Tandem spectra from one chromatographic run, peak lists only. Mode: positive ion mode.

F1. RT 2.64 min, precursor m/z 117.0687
74.9358 54
88.0743 81
115.0522 167
117.0692 999

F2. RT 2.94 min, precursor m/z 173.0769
131.9297 157
139.0215 104
141.0888 51
147.9706 56
149.9390 365
149.9709 81
153.9571 53
155.9743 202
167.9479 62
173.0774 999

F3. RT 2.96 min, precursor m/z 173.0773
85.9471 77
117.0656 83
131.9275 193
132.9578 100
144.9327 90
149.9367 236
150.0146 133
153.1916 57
158.0806 73
165.0095 93
173.0771 999

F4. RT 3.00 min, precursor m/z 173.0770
86.0971 47
131.8876 39
131.9305 201
131.9518 92
131.9734 112
132.0452 81
133.9249 60
137.9584 44
149.9401 42
149.9589 37
155.9731 50
166.0444 78
170.9990 55
173.0779 999

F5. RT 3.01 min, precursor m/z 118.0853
76.9273 70
94.9414 135
108.9601 135
118.0841 999

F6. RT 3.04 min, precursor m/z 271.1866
129.0524 74
131.9819 49
136.1238 45
139.9953 45
147.1130 67
152.1499 47
153.0648 54
156.0636 69
177.0062 38
190.0575 80
193.0727 47
196.1376 62
225.2229 47
241.0859 71
246.0529 47
252.2223 105
255.1227 67
255.1557 250
256.1618 89
258.1521 33
269.2130 67
271.1851 999

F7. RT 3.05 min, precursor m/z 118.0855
77.9337 89
115.0530 127
118.0841 999

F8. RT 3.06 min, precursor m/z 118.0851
91.0507 89
98.0175 113
101.0588 110
109.9600 110
115.0529 230
118.0857 999

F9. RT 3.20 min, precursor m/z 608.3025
101.0741 94
136.0607 107
149.0562 89
149.1346 73
150.1337 89
179.0496 160
184.0811 76
271.1364 92
273.9567 79
301.2148 330
430.0322 73
442.8034 87
456.9807 79
464.9085 81
466.2145 76
477.0741 73
479.2549 136
487.2663 79
523.3530 89
560.9095 107
566.8492 105
608.2980 999

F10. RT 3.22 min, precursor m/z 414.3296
101.1022 95
105.0650 88
117.0724 102
129.1032 82
131.0830 102
147.1120 146
169.0207 102
260.0048 88
267.0108 92
302.8154 82
304.9439 99
337.2030 82
341.0988 85
353.9490 82
357.3205 105
360.1793 122
375.7150 99
385.0102 109
398.2509 82
412.1585 88
412.3029 136
414.3314 999

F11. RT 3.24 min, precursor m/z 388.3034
103.0359 106
109.0675 156
111.0803 135
116.0693 143
144.0987 82
145.0986 86
149.0197 86
194.9061 111
206.0779 98
210.1975 123
219.1130 106
220.1161 98
247.0750 106
345.0985 90
345.8839 139
353.1573 127
354.2521 86
365.9562 115
371.2285 86
371.2760 131
372.1497 115
388.3050 999

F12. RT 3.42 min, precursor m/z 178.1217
84.0813 66
119.0439 70
133.0144 79
153.9022 70
161.0010 47
166.0779 89
176.1020 101
178.1235 999

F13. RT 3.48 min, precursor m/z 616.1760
88.0387 41
104.0522 39
150.0107 37
175.1252 40
287.9844 40
357.3023 51
374.1884 51
436.9378 37
469.1051 47
483.1207 67
497.1426 113
498.1480 263
544.1508 39
555.1836 37
557.1664 399
558.1238 55
558.1655 253
559.1616 60
559.8321 36
603.1605 47
614.1749 64
616.1778 999

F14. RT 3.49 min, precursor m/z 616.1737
88.0377 26
127.0413 27
146.0585 28
184.0759 34
188.0593 29
238.8525 31
289.9431 26
443.2571 33
446.2226 27
474.9959 57
482.1180 28
497.1425 60
498.1521 190
499.1570 60
557.1608 405
558.1656 109
559.1700 73
560.8744 33
574.7356 36
590.1699 37
614.1844 74
616.1771 999

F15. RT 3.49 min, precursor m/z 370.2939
85.0276 366
89.0582 88
106.0507 53
110.0715 50
148.8922 50
155.9744 63
161.0492 53
186.1001 65
193.0397 115
209.1513 78
238.1234 73
255.1601 80
266.8922 50
268.2641 999
269.2284 60
269.2625 215
277.0110 70
295.1557 95
308.0261 78
326.8118 53
350.9435 65
370.2981 909

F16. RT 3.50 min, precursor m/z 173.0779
88.9500 50
115.9592 54
131.8890 65
131.9312 105
133.9242 37
149.9385 77
149.9703 60
151.9357 52
153.9605 52
157.0018 32
167.9503 52
173.0773 999

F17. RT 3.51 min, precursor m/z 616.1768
84.0822 38
91.0439 42
149.0748 26
166.8717 37
269.2194 37
272.9413 29
286.9461 34
437.1905 99
438.1983 51
482.1153 35
483.1195 54
498.1487 280
499.1472 71
500.1551 29
527.5725 32
555.1719 48
557.1630 473
558.1662 131
577.6447 27
577.9792 29
614.1636 65
616.1794 999

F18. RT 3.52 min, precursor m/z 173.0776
93.0217 72
126.9680 45
131.9267 62
148.0047 57
148.9437 70
149.9375 110
150.0575 67
160.9760 80
167.9707 45
173.0797 999

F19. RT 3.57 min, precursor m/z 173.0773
115.0748 64
145.0970 86
151.9779 71
155.9736 161
156.1098 109
173.0770 999

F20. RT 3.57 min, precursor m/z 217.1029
91.0504 69
112.9088 59
156.9771 66
157.9951 103
173.1308 59
174.9886 109
181.0872 100
193.9242 53
193.9881 66
195.1165 106
203.0761 84
211.9898 66
215.0883 103
217.1047 999

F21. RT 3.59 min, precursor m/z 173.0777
109.1019 71
130.9638 71
131.9289 65
132.9592 77
144.9821 98
149.9412 95
150.0090 175
173.0767 999

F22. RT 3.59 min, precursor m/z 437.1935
76.0273 80
82.9435 75
142.0229 103
184.0715 128
188.0245 47
196.9413 58
246.0029 83
261.1169 72
303.1147 67
314.2847 80
317.1758 55
325.2104 55
333.0166 86
363.0280 183
369.9940 89
384.9237 67
392.6524 53
394.9725 130
398.8177 64
414.8354 50
416.7783 53
437.1941 999

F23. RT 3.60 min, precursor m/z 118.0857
117.0701 381
117.9772 132
118.0849 999
118.1254 195

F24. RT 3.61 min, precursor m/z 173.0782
85.0650 60
111.1126 102
118.9216 92
126.1235 76
131.9261 172
137.9602 67
149.1018 67
149.9245 115
150.0216 70
155.9704 197
173.0768 999

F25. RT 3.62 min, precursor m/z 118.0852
76.9309 45
107.0206 123
118.0867 999

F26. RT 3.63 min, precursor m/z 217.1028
84.9598 100
115.9991 87
117.0639 124
129.9738 116
151.9261 116
174.9614 120
181.9245 54
192.9634 100
195.1086 153
212.9940 104
213.0356 182
217.1030 999

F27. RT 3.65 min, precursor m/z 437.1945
87.0467 62
116.0812 50
136.0575 50
145.0425 50
161.1307 59
173.0964 71
184.9751 64
210.1850 69
220.8982 55
237.0557 71
310.9431 90
310.9983 52
337.1979 66
348.0610 88
364.8277 50
364.9641 50
377.1558 66
387.3670 55
399.8192 50
403.2380 57
435.2238 109
437.1939 999

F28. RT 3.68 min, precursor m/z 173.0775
116.9662 112
125.9697 112
129.1094 123
131.9339 168
132.0022 105
149.9425 273
154.9693 101
173.0769 999

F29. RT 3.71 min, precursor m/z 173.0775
90.8999 74
131.9299 142
151.9366 74
155.9782 49
156.0037 74
173.0773 999

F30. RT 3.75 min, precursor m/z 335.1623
125.0311 117
148.9667 61
155.0519 129
170.9527 79
177.1141 76
198.1004 76
205.0068 95
225.0022 53
236.0206 76
237.0872 144
256.0509 106
257.0237 87
257.9752 61
269.8655 79
279.1134 61
282.1324 79
287.9528 76
290.9001 174
302.1352 114
304.9359 61
319.2783 95
335.1591 999

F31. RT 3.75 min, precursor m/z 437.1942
172.9577 36
188.9620 30
210.1989 46
216.0574 44
218.8438 41
243.0573 39
250.8667 41
283.1534 45
303.1289 100
320.9571 35
326.1144 39
328.1067 46
335.2781 33
367.8994 38
382.9078 32
383.0014 44
395.1562 35
397.1920 36
404.9263 35
430.1335 46
435.1414 35
437.1912 999

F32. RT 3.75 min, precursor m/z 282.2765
83.0456 43
83.0817 68
84.9602 52
93.0687 79
98.9809 60
105.0642 68
115.0640 73
117.0666 57
122.1068 57
134.9566 41
135.0774 92
148.1220 71
222.9712 60
252.2686 244
252.9111 73
253.2735 46
257.1043 76
262.1273 52
264.2710 90
265.2389 90
267.1417 62
282.2776 999

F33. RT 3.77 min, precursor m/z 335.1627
82.9448 88
131.0204 92
157.1077 125
198.9698 125
229.9303 54
269.0795 125
276.2246 88
279.1165 100
333.0957 100
335.1625 999

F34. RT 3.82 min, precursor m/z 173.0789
82.0631 35
102.9448 66
131.9312 192
136.0473 63
149.9401 198
150.0170 63
150.9655 41
155.9704 101
167.9724 82
173.0756 999

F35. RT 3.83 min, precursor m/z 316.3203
104.1066 75
105.0330 56
105.0709 83
120.0800 56
150.0577 62
152.0504 81
183.1725 72
184.0760 54
185.0781 59
212.9180 54
218.0817 105
233.9813 91
245.2273 64
247.9677 62
257.0790 64
265.9539 91
269.1402 78
271.0095 75
285.9564 56
299.2600 64
314.3021 67
316.3212 999

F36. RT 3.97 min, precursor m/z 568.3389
124.9987 66
146.9787 35
184.0730 999
185.0773 73
361.2765 40
385.2705 282
386.2720 36
507.2425 43
550.3215 45
566.3297 66
568.3417 644

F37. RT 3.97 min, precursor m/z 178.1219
93.0687 145
119.0484 202
130.0775 88
138.0857 92
141.9574 114
149.0219 92
155.9254 136
178.1188 999

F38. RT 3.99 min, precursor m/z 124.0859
115.9654 304
117.9752 347
124.0849 999

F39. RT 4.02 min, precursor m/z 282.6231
81.0674 353
109.1038 305
118.9200 731
125.0960 366
136.9316 999
141.0790 292
147.0763 305
154.9387 695
162.9501 341
172.9516 560
184.9275 305
190.9621 548
192.0391 463
197.0372 366
209.0514 487
212.9298 280
226.1277 439
228.9867 828
242.9644 305
264.2341 329
275.9537 317
277.0410 317

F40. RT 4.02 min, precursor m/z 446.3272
79.0563 113
85.0306 123
105.0661 52
109.0954 57
117.0692 111
121.0989 54
129.0661 39
144.1064 57
157.0497 57
161.0886 51
172.9955 40
174.9843 40
187.1473 37
251.1272 39
286.0146 44
345.1349 56
375.2466 47
398.0378 45
402.0164 39
422.0598 37
444.3858 74
446.3290 999

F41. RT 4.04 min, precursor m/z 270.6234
91.0517 220
118.9160 187
132.9835 220
136.9312 176
140.9234 209
154.9403 999
157.0165 406
167.0208 318
172.9560 549
176.9955 318
181.1162 121
190.9678 340
192.9148 198
194.0463 263
201.0441 252
205.0410 307
211.9714 263
228.9673 505
237.1484 209
246.9802 187
269.0070 220

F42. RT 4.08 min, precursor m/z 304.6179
88.0370 787
91.0519 272
105.0677 353
107.0884 373
112.9863 252
127.0490 464
135.0103 283
136.9288 999
154.9355 262
169.0961 283
179.0075 252
180.9574 262
184.0723 615
190.9612 525
210.9650 485
225.0699 272
244.9851 262
246.9901 303
249.9812 252
252.0965 848
270.1102 272
302.1786 323

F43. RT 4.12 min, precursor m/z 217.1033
128.9853 105
133.9219 109
134.9672 52
141.9022 119
155.0417 166
192.9656 76
192.9980 143
194.0121 247
217.1053 999

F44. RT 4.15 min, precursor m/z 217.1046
125.0328 58
132.9598 65
151.9819 71
153.9235 92
155.1075 58
159.0078 98
170.0085 98
192.9551 58
217.1039 999

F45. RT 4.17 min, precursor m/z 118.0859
116.9713 44
117.0658 166
118.0854 999
118.1225 69

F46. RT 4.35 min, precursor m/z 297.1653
85.1012 400
136.9327 440
159.0351 426
177.1087 386
184.0722 853
189.0236 413
208.9937 453
212.9453 413
242.1098 440
252.9544 786
255.9997 480
270.9667 400
273.0060 573
274.0126 866
275.8831 533
276.8880 426
277.1399 480
283.8314 480
284.0145 386
285.1182 533
285.1411 440
286.1551 999

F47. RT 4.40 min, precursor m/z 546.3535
86.0976 281
104.0905 127
104.1079 275
121.1050 154
141.8954 103
146.9820 148
184.0740 691
202.0898 97
261.1821 94
312.9231 103
339.2842 148
341.2956 130
363.2846 187
389.2988 106
414.1886 97
443.2603 121
485.2626 528
486.2607 202
500.5983 106
508.2578 100
544.3409 999
546.3570 833

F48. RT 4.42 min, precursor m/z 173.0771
128.9865 77
131.9241 56
145.0594 47
149.9286 62
150.0149 82
150.8947 71
166.9798 127
173.0786 999

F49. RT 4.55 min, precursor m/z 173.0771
113.9193 42
116.9600 64
149.9399 47
150.0117 44
160.0784 67
173.0779 999

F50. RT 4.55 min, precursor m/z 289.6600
86.0959 701
97.0985 531
122.1011 617
123.1203 489
139.0075 531
145.9904 744
155.0158 489
167.0915 617
180.9586 468
182.0548 468
199.9370 553
214.9449 489
222.0627 531
226.9387 850
228.0629 446
229.9555 425
236.9300 361
237.9971 999
256.0043 468
265.2544 808
281.1541 553
288.1448 999

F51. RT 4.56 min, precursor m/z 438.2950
87.1038 90
97.0992 95
154.9399 78
184.0740 185
253.1075 106
266.2880 501
267.2910 84
274.9167 73
281.1566 134
324.0253 101
358.8197 67
364.1548 70
373.8716 76
377.1631 67
383.0945 70
402.6966 70
420.2874 137
435.8204 90
436.1870 73
436.3489 95
436.4179 73
438.2997 999

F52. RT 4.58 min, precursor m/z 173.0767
107.0467 67
115.9533 55
125.9610 69
133.9274 64
135.9711 75
142.9405 55
149.9319 78
149.9583 64
150.9671 125
158.0511 72
173.0762 999

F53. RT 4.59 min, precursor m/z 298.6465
124.1123 724
155.1806 649
171.0965 599
172.9512 674
184.0653 824
189.9175 724
192.9548 599
210.9696 575
213.0038 774
226.9375 575
236.0795 599
238.2137 575
240.0945 774
241.1188 699
245.2289 549
258.0105 999
264.8849 649
279.2405 824
289.6986 699
290.1653 674
295.0899 549
296.0604 699

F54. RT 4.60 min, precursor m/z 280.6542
104.1072 639
111.1177 230
112.9950 270
129.1004 320
131.0014 260
136.9136 280
136.9296 400
149.0184 210
151.0250 220
167.0404 330
182.0106 280
184.0706 999
190.9672 200
192.9545 290
198.9684 220
228.9801 529
233.9379 290
237.1063 210
239.1109 280
239.1997 260
263.2322 250
275.9886 210

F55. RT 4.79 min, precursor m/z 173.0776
117.0657 89
118.0639 74
167.1353 55
167.9727 151
173.0764 999

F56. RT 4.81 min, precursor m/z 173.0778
131.9264 87
132.9025 59
137.9643 182
149.9369 83
161.0926 126
165.9682 83
173.0772 999

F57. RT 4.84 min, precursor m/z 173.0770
133.9194 73
140.9495 67
149.9371 48
149.9854 56
150.0105 65
150.9622 45
167.9724 56
173.0760 999

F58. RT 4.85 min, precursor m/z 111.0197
77.9997 133
78.9974 165
82.9938 112
87.0052 914
88.0044 159
88.0208 643
90.0064 170
96.0032 96
97.0092 356
98.0033 213
99.0135 999
100.0162 255
106.0137 191
109.0189 223
111.0213 181

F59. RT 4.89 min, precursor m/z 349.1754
117.9944 64
121.1016 64
136.0625 64
137.0404 85
142.0225 79
164.9185 76
182.0886 70
246.9411 76
250.9620 67
251.0040 58
261.1722 85
265.8994 54
309.1403 48
311.0025 61
325.0900 106
331.1086 64
332.8253 136
347.1929 61
349.1789 999

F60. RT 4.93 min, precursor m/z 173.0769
145.0976 77
149.9737 85
150.0107 61
167.9520 53
173.0775 999

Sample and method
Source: Mus musculus
Instrument: maXis
Study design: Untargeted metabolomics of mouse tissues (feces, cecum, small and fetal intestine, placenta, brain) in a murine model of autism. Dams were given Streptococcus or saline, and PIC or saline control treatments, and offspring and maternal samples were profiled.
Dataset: CalTech murine model autism study
Repository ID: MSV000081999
